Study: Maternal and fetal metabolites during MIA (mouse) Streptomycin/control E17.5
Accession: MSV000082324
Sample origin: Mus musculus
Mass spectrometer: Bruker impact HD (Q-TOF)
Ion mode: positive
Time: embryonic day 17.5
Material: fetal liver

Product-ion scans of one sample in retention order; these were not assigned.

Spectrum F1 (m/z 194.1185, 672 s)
107.0488 (50), 135.0436 (100), 152.9409 (50), 162.9974 (85), 169.9418 (52), 170.9523 (58), 172.9411 (44)

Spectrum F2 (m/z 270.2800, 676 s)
215.1585 (4), 223.2012 (5), 254.2533 (5), 270.2802 (100)

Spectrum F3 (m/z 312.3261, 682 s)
85.0239 (6), 88.0734 (6), 93.0671 (5), 133.0765 (5), 161.1392 (5), 200.8802 (5), 214.9780 (6), 218.8393 (6), 242.8779 (4), 259.2128 (5), 270.2730 (13), 271.2878 (10), 279.1669 (9), 280.1624 (7), 290.6791 (6), 310.1379 (7), 310.2903 (12), 310.3141 (6), 312.3299 (100)

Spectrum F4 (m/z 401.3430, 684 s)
77.0056 (12), 109.1026 (9), 147.1143 (9), 162.1014 (11), 163.1560 (8), 164.0001 (8), 175.0583 (9), 175.1115 (16), 203.1521 (12), 204.1761 (9), 207.2043 (9), 287.1576 (8), 291.1377 (9), 316.8720 (13), 341.2877 (9), 354.3249 (8), 371.2371 (13), 378.0220 (21), 379.7639 (21), 380.2471 (10), 387.2324 (16), 388.1876 (10), 389.2525 (18), 395.8145 (9), 399.2305 (10), 399.2721 (15), 399.3629 (9), 401.3452 (100)

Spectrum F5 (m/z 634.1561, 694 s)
87.0443 (85), 92.0569 (47), 117.0929 (45), 184.0730 (53), 213.1074 (62), 227.0452 (70), 267.0480 (45), 271.9626 (55), 272.9758 (51), 282.0522 (89), 282.2803 (51), 286.0088 (45), 313.1202 (45), 322.0146 (60), 354.1715 (47), 366.2843 (40), 384.3414 (51), 417.2428 (49), 446.1227 (47), 478.3118 (40), 587.3308 (43), 612.8469 (47), 630.5471 (40), 631.1034 (47), 631.4066 (100), 631.5029 (45), 631.5604 (58), 632.4949 (40)

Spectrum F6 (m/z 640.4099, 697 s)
87.0429 (11), 88.0488 (3), 146.0565 (4), 183.0577 (3), 184.0676 (3), 203.1264 (6), 217.0070 (3), 254.2493 (3), 255.1629 (3), 267.9698 (4), 268.0674 (4), 327.8721 (3), 391.3049 (4), 399.2289 (3), 457.2525 (3), 475.2900 (4), 555.3855 (4), 574.3793 (3), 617.8587 (4), 617.9152 (9), 627.4915 (3), 637.8805 (3), 637.9357 (11), 637.9942 (5), 638.4324 (19), 640.4105 (100)

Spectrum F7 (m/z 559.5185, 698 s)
99.0803 (2), 184.0767 (1), 203.1276 (1), 239.2388 (1), 248.9753 (1), 255.1495 (1), 264.2713 (1), 279.0634 (1), 289.0981 (1), 306.9818 (1), 310.2386 (1), 328.2649 (1), 349.1229 (1), 382.1800 (1), 385.3040 (1), 395.7489 (1), 406.7285 (2), 468.8974 (1), 476.8584 (1), 525.1428 (1), 538.5237 (1), 551.3777 (1), 553.3400 (1), 557.0767 (2), 557.3522 (2), 557.4033 (2), 557.5258 (1), 559.5169 (100)

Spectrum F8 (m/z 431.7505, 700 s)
86.0967 (22), 124.9999 (42), 150.9729 (26), 155.0012 (30), 163.0194 (57), 167.0011 (44), 169.9949 (27), 179.0077 (23), 182.0314 (19), 184.0752 (100), 190.0077 (23), 193.0373 (19), 205.0495 (34), 206.9980 (20), 215.0304 (25), 223.0280 (19), 229.0351 (34), 233.0821 (30), 240.1019 (19), 251.0547 (27), 259.0907 (30), 267.0547 (21), 267.1021 (19), 385.0157 (23), 385.1672 (26), 404.7285 (35), 414.3170 (23), 419.7764 (22)

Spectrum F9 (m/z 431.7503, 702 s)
86.0961 (66), 125.0014 (33), 140.9845 (48), 154.9911 (18), 163.0163 (24), 165.0256 (31), 171.0143 (28), 175.9890 (18), 184.0736 (100), 187.0054 (19), 189.0072 (50), 193.0547 (21), 205.0182 (20), 207.0424 (19), 213.0193 (24), 218.0259 (18), 221.0369 (17), 226.0401 (24), 229.0364 (25), 233.0846 (45), 249.0362 (22), 279.0608 (18), 284.1507 (21), 382.1534 (22), 385.1665 (49), 387.1546 (19), 419.2488 (56), 429.2774 (24)

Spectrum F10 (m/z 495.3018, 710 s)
130.0877 (1), 167.9875 (1), 173.9287 (1), 178.8475 (1), 184.0746 (1), 242.2869 (1), 255.2377 (1), 258.9716 (1), 284.2887 (1), 302.9800 (1), 306.1432 (1), 340.7647 (1), 349.2479 (1), 363.1534 (1), 363.1982 (1), 394.9569 (1), 419.2769 (1), 422.7565 (1), 430.2492 (1), 445.3165 (1), 460.2844 (1), 463.7423 (1), 472.2639 (1), 478.4214 (1), 481.5248 (1), 490.2871 (1), 492.5323 (1), 495.3002 (100)

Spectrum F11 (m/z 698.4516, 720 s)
87.0432 (11), 124.0137 (2), 124.9987 (4), 175.1312 (2), 184.0743 (52), 185.0767 (5), 215.1731 (2), 226.1211 (2), 229.1433 (3), 248.1656 (2), 269.1891 (2), 311.2638 (2), 377.2639 (2), 615.5101 (2), 646.9106 (2), 652.4417 (3), 675.4547 (3), 675.9521 (2), 695.4890 (3), 695.9133 (2), 695.9738 (17), 696.4747 (14), 698.4524 (100)

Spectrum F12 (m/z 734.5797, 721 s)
125.0015 (7), 184.0725 (57), 185.0742 (7), 264.2394 (4), 264.2714 (16), 265.2523 (7), 265.2725 (10), 282.2793 (29), 300.2889 (16), 301.2925 (7), 318.3024 (3), 536.5055 (8), 537.5084 (7), 549.4837 (3), 554.5148 (29), 555.5203 (17), 556.5286 (5), 572.5221 (100), 573.5291 (46), 574.5372 (4), 595.4717 (4), 631.3860 (4), 716.5555 (3), 731.5214 (3), 731.5384 (4), 731.6208 (6), 732.5518 (18), 734.5735 (22)

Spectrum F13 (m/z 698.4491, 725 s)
87.0440 (2), 125.0006 (5), 184.0737 (100), 185.0804 (6), 695.9738 (4), 696.4673 (6), 698.4544 (14)

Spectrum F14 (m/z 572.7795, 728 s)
145.0516 (52), 187.1469 (31), 199.1506 (27), 215.9630 (29), 225.9964 (29), 228.9419 (31), 244.9379 (25), 247.3102 (33), 257.9650 (29), 264.0923 (28), 269.9738 (32), 270.2474 (26), 271.9630 (73), 287.9832 (87), 293.2331 (29), 308.9661 (31), 313.2708 (33), 360.0009 (100), 367.3031 (27), 410.7241 (33), 444.6606 (46), 445.1661 (40), 491.7553 (49), 492.2425 (30), 521.1689 (42), 522.0501 (89), 524.0412 (52), 572.7773 (29)

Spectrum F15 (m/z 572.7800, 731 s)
82.0764 (20), 95.0868 (20), 109.1042 (24), 119.0868 (18), 145.0468 (20), 213.1266 (17), 215.9573 (18), 251.9651 (20), 254.9686 (17), 261.9595 (16), 269.9695 (21), 271.9534 (23), 282.9611 (16), 287.9793 (59), 313.2762 (33), 324.2266 (17), 360.0037 (49), 399.6522 (21), 409.6587 (34), 444.6642 (26), 445.1591 (17), 445.6622 (18), 473.7370 (21), 491.7540 (46), 522.0518 (100), 524.0515 (21), 570.4503 (94), 572.7841 (17)

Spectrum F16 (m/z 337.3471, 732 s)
85.1041 (8), 95.0841 (9), 99.1216 (7), 109.0944 (7), 111.1189 (8), 158.0955 (6), 242.2421 (7), 255.8265 (5), 258.1269 (7), 268.2644 (6), 284.0933 (6), 296.2837 (6), 298.3157 (10), 303.3098 (5), 329.2692 (7), 335.2910 (6), 337.3486 (100)

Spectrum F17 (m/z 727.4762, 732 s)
86.0955 (4), 87.0435 (21), 125.0027 (3), 146.9816 (9), 154.1973 (3), 184.0745 (50), 186.1246 (4), 226.0263 (2), 361.2744 (4), 545.4557 (7), 585.5369 (4), 586.5172 (3), 665.4749 (3), 669.4540 (6), 670.4384 (3), 681.9644 (3), 685.2523 (3), 685.4333 (23), 686.4448 (13), 687.4423 (4), 704.4767 (7), 704.9753 (3), 723.5473 (3), 724.4343 (3), 724.5279 (5), 724.9972 (20), 725.4925 (17), 727.4714 (100)

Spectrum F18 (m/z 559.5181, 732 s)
117.0988 (3), 140.0664 (1), 145.0866 (2), 160.1165 (1), 217.1213 (1), 234.1768 (2), 241.9498 (2), 258.0107 (2), 270.0228 (1), 273.1752 (1), 301.2778 (2), 308.1106 (1), 350.0620 (1), 381.7495 (2), 389.2171 (2), 457.2462 (1), 515.4088 (1), 523.2717 (3), 555.2855 (2), 556.3853 (1), 557.7461 (1), 559.5193 (100)

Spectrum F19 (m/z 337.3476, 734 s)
81.0688 (15), 83.0869 (9), 85.1010 (8), 86.0551 (9), 88.0746 (8), 96.0889 (10), 98.1056 (9), 155.1068 (7), 171.1134 (4), 232.9120 (8), 279.2366 (6), 296.6878 (7), 318.2130 (6), 318.2428 (4), 335.2277 (8), 337.3487 (100)

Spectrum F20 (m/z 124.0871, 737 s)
116.9701 (3), 124.0862 (100)

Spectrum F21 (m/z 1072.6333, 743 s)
121.1081 (12), 152.0724 (9), 170.0797 (8), 188.0939 (15), 220.0380 (28), 263.0809 (11), 279.2697 (34), 281.2869 (6), 305.9823 (7), 323.2062 (7), 350.1472 (9), 385.2774 (38), 386.2755 (8), 466.1305 (9), 466.1717 (7), 516.3118 (8), 586.2901 (13), 607.5065 (79), 608.5137 (32), 634.3262 (7), 748.5327 (8), 804.5588 (7), 826.5413 (22), 827.5362 (17), 856.5486 (11), 874.5592 (8), 904.4681 (7), 1072.6295 (100)

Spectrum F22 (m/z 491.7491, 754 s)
109.0635 (19), 109.0995 (21), 131.0825 (26), 149.9937 (24), 159.1160 (18), 184.0735 (51), 206.1194 (25), 210.9285 (19), 227.0283 (29), 239.2339 (19), 244.2690 (27), 246.0514 (21), 268.9515 (19), 269.9647 (20), 282.2392 (19), 291.2329 (33), 293.2381 (19), 293.9670 (27), 306.9843 (31), 359.9970 (24), 370.6733 (24), 379.6756 (24), 410.1796 (19), 410.7342 (100), 410.9574 (21), 411.7230 (21), 488.4113 (21), 489.4036 (36)

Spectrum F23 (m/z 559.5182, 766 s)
87.0481 (3), 117.0935 (2), 133.9743 (2), 149.1368 (2), 162.9790 (2), 184.0714 (2), 191.0035 (2), 203.1279 (2), 258.1751 (3), 275.1290 (3), 281.2941 (4), 293.7120 (5), 325.1157 (2), 357.1986 (2), 374.3487 (2), 422.6532 (2), 433.6642 (3), 457.2707 (2), 475.1490 (3), 487.3087 (2), 513.2047 (2), 515.3251 (2), 519.0221 (3), 543.4569 (2), 548.1201 (4), 556.3832 (5), 557.5132 (4), 559.5208 (100)

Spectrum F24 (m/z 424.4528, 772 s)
86.0583 (1), 86.0975 (2), 133.0642 (1), 173.0088 (1), 173.1721 (1), 184.8879 (1), 189.0080 (2), 200.2034 (2), 225.0482 (1), 228.2311 (3), 256.2716 (2), 257.2657 (2), 284.2996 (2), 285.3118 (2), 287.3203 (1), 326.0289 (1), 330.0996 (2), 337.1642 (2), 340.3197 (1), 340.9713 (2), 357.1908 (1), 367.1981 (1), 377.1371 (1), 405.2802 (1), 421.1928 (1), 421.7225 (1), 422.0904 (1), 424.4536 (100)

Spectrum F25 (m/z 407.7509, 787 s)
99.1164 (13), 125.0014 (30), 140.9871 (22), 154.9997 (21), 156.9922 (13), 163.0149 (28), 171.0302 (14), 174.9919 (17), 181.0561 (17), 184.0747 (33), 185.0098 (23), 189.0024 (32), 203.0189 (29), 215.9608 (13), 220.0289 (17), 223.0336 (19), 225.0443 (14), 229.0042 (17), 229.0419 (12), 252.9354 (13), 260.0042 (16), 272.9911 (14), 337.1667 (100), 338.1753 (15), 339.1602 (56), 359.7096 (13), 386.1754 (13), 407.7544 (36)

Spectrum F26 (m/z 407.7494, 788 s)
86.0979 (25), 95.0850 (10), 124.9999 (18), 130.9995 (15), 163.0166 (43), 167.0117 (16), 172.9907 (11), 174.9870 (10), 179.0331 (14), 181.0218 (12), 184.0723 (44), 188.9892 (12), 190.9987 (19), 193.0365 (10), 199.0280 (13), 203.0223 (14), 225.0399 (23), 227.0348 (10), 227.0568 (14), 229.0327 (13), 255.0551 (13), 335.1538 (10), 337.1666 (100), 338.1730 (27), 339.1674 (22), 341.1621 (16), 381.3235 (10), 407.7513 (22)

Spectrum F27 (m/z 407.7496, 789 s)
125.0000 (23), 131.0008 (13), 157.0164 (10), 163.0147 (16), 167.0345 (21), 171.0346 (10), 173.9212 (10), 181.0235 (12), 184.0735 (41), 189.0070 (32), 191.0113 (9), 191.0300 (10), 195.0292 (16), 199.0038 (15), 203.0249 (19), 206.0519 (10), 207.0685 (10), 211.0286 (13), 295.1142 (11), 314.0284 (10), 331.1781 (10), 337.0949 (12), 337.1692 (100), 338.1663 (11), 339.1608 (35), 352.1796 (9), 385.1754 (9), 407.7468 (25)

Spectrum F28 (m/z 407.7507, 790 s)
85.1028 (16), 86.0961 (43), 124.9974 (30), 142.9957 (19), 163.0137 (40), 167.0071 (21), 174.9907 (17), 184.0741 (50), 189.0045 (43), 191.0047 (22), 197.0474 (20), 198.9987 (18), 225.0478 (21), 226.0483 (17), 239.0596 (21), 256.0320 (15), 258.0010 (16), 264.2656 (23), 269.0085 (19), 279.1280 (16), 335.1454 (21), 337.1648 (100), 338.1720 (39), 339.1631 (69), 352.1766 (15), 378.2093 (15), 385.1770 (17), 407.7448 (71)

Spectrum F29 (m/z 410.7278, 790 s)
86.0958 (33), 87.0981 (34), 159.0247 (24), 163.0157 (37), 165.0219 (21), 167.0007 (24), 169.0327 (19), 176.9849 (44), 181.0243 (27), 183.0267 (23), 184.0724 (62), 185.0089 (29), 185.0508 (19), 189.0102 (46), 201.0238 (20), 205.0182 (23), 214.0287 (20), 217.0037 (23), 239.2433 (22), 281.0846 (23), 337.1423 (24), 337.1668 (40), 339.1657 (100), 340.1605 (36), 340.2096 (21), 341.1605 (29), 408.2647 (44), 408.7482 (69)

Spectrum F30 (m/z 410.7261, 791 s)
86.0956 (20), 124.9996 (18), 136.9988 (11), 155.0077 (14), 156.9976 (20), 159.0077 (13), 163.0159 (24), 166.9980 (12), 172.9912 (14), 179.0394 (12), 180.9908 (12), 183.0457 (16), 184.0757 (52), 189.0054 (50), 191.0061 (15), 200.9965 (23), 201.9350 (12), 205.0218 (16), 218.0408 (21), 239.0530 (16), 257.9985 (11), 260.0001 (11), 337.1711 (47), 338.1725 (65), 339.1628 (100), 340.1643 (28), 341.1727 (14), 408.2600 (35)

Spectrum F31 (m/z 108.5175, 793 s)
97.0112 (69), 97.8558 (48), 98.0130 (83), 98.9531 (100)

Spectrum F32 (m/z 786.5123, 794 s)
124.9988 (4), 146.9818 (2), 184.0736 (100), 185.0754 (5), 478.3295 (4), 502.3311 (4), 503.3271 (2), 575.5038 (3), 649.5200 (8), 723.4865 (2), 782.5648 (12), 783.5640 (10), 784.5771 (13)

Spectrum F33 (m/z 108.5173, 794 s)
74.9339 (25), 88.0032 (25), 94.0069 (36), 98.0171 (100), 100.0105 (28), 106.0087 (14)

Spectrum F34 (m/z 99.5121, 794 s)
74.9371 (6), 83.9975 (9), 88.0049 (34), 96.9877 (7), 97.0085 (100), 97.9919 (10), 98.0074 (28)

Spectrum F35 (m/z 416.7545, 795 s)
85.1002 (27), 95.0833 (27), 99.0833 (31), 125.0040 (42), 136.9578 (27), 142.9842 (32), 156.9962 (44), 161.0009 (32), 171.0324 (27), 184.0768 (31), 189.0005 (46), 195.0719 (40), 217.0341 (53), 219.0363 (27), 258.0047 (26), 259.0085 (28), 264.2792 (26), 309.0318 (33), 329.1586 (100), 330.1685 (28), 332.1743 (51), 338.8128 (29), 339.1672 (29), 349.1901 (32), 351.1801 (28), 355.1135 (28), 367.1858 (41), 403.2615 (28)

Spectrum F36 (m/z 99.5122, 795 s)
88.0043 (38), 93.9422 (2), 97.0103 (100), 97.1120 (3), 98.0077 (22)

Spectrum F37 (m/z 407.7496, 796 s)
86.0965 (22), 125.0011 (18), 144.9935 (7), 155.0006 (7), 163.0169 (16), 167.0378 (5), 169.0163 (5), 170.9989 (5), 174.9928 (16), 176.9868 (7), 181.0273 (9), 183.0282 (7), 184.0731 (32), 189.0069 (20), 203.0239 (13), 225.0442 (5), 229.0334 (7), 239.0594 (8), 241.0681 (8), 257.9990 (8), 334.1695 (43), 335.1656 (10), 337.1679 (100), 338.1703 (29), 339.1621 (40), 352.1782 (12), 367.2025 (6), 407.7464 (20)

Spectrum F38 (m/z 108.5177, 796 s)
85.0074 (22), 88.0044 (40), 92.9459 (18), 97.0097 (31), 97.9499 (23), 98.0112 (100), 106.0136 (37)

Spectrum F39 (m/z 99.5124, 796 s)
74.9378 (7), 87.0055 (4), 88.0040 (27), 88.9988 (4), 90.0037 (5), 95.9425 (4), 97.0096 (100), 98.0033 (11)

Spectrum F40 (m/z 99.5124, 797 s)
74.9370 (7), 88.0045 (42), 89.0117 (3), 91.0070 (8), 96.0087 (3), 97.0098 (100), 97.0308 (4), 97.1350 (3), 98.0077 (20)

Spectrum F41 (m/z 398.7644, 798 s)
86.0976 (7), 163.0169 (8), 184.0748 (4), 271.1376 (3), 313.2014 (3), 319.1961 (14), 320.1966 (2), 331.2149 (10), 332.2144 (2), 337.1226 (2), 337.2048 (100), 338.2087 (17), 339.2153 (5), 343.1914 (2), 355.1831 (2), 355.2168 (13), 356.2129 (2), 357.2385 (3), 378.7538 (2), 396.7368 (3), 398.7629 (45)

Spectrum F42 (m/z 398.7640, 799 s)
86.0968 (8), 125.0013 (3), 162.9483 (2), 163.0139 (5), 180.9581 (3), 184.0760 (6), 313.2077 (6), 319.1949 (19), 320.1955 (4), 329.2043 (2), 331.2185 (10), 337.1407 (3), 337.2058 (100), 338.2107 (17), 339.2170 (7), 341.1943 (2), 355.2162 (18), 357.2334 (3), 360.2250 (3), 367.1928 (3), 398.7638 (56)

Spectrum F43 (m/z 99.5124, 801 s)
74.9300 (8), 78.9990 (16), 87.0047 (15), 88.0033 (20), 88.0269 (8), 90.9458 (10), 96.0089 (16), 96.9521 (6), 96.9709 (4), 97.0102 (100), 97.0280 (17), 97.1155 (6), 98.0073 (10)

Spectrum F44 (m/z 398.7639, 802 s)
86.0965 (6), 118.9229 (3), 125.0004 (3), 163.0132 (7), 181.0262 (2), 184.0684 (3), 311.1897 (3), 313.2054 (5), 319.1950 (14), 320.1964 (3), 329.2063 (2), 331.2167 (13), 337.2062 (100), 338.2114 (14), 339.2177 (7), 349.2279 (2), 355.2169 (12), 357.2197 (2), 367.1938 (4), 396.7508 (2), 398.7645 (40)

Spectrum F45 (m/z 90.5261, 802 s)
77.0156 (14), 77.9992 (15), 79.0186 (100), 86.0111 (21), 87.0035 (67), 88.0055 (37), 88.0232 (82)

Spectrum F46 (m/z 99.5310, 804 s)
87.0029 (73), 88.0039 (26), 88.0230 (11), 90.0063 (6), 90.9464 (6), 96.0085 (100), 97.0080 (85), 97.0273 (24), 98.0092 (11)

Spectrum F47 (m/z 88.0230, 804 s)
86.0010 (100), 86.0706 (100)

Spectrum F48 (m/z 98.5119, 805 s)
87.0041 (81), 87.1022 (4), 95.0142 (14), 96.0087 (100), 97.0105 (39)

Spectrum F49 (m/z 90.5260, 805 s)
78.0018 (9), 79.0159 (8), 87.0044 (100), 88.0224 (49)

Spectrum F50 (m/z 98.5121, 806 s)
77.9974 (8), 79.0176 (5), 87.0041 (100), 88.0044 (4), 89.0038 (8), 90.9478 (8), 90.9718 (4), 94.0767 (3), 95.0138 (5), 96.0096 (71), 97.0078 (14)

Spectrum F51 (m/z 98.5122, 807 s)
77.9989 (3), 86.0176 (5), 87.0049 (100), 90.9436 (2), 95.0108 (11), 96.0086 (100), 96.0823 (2)
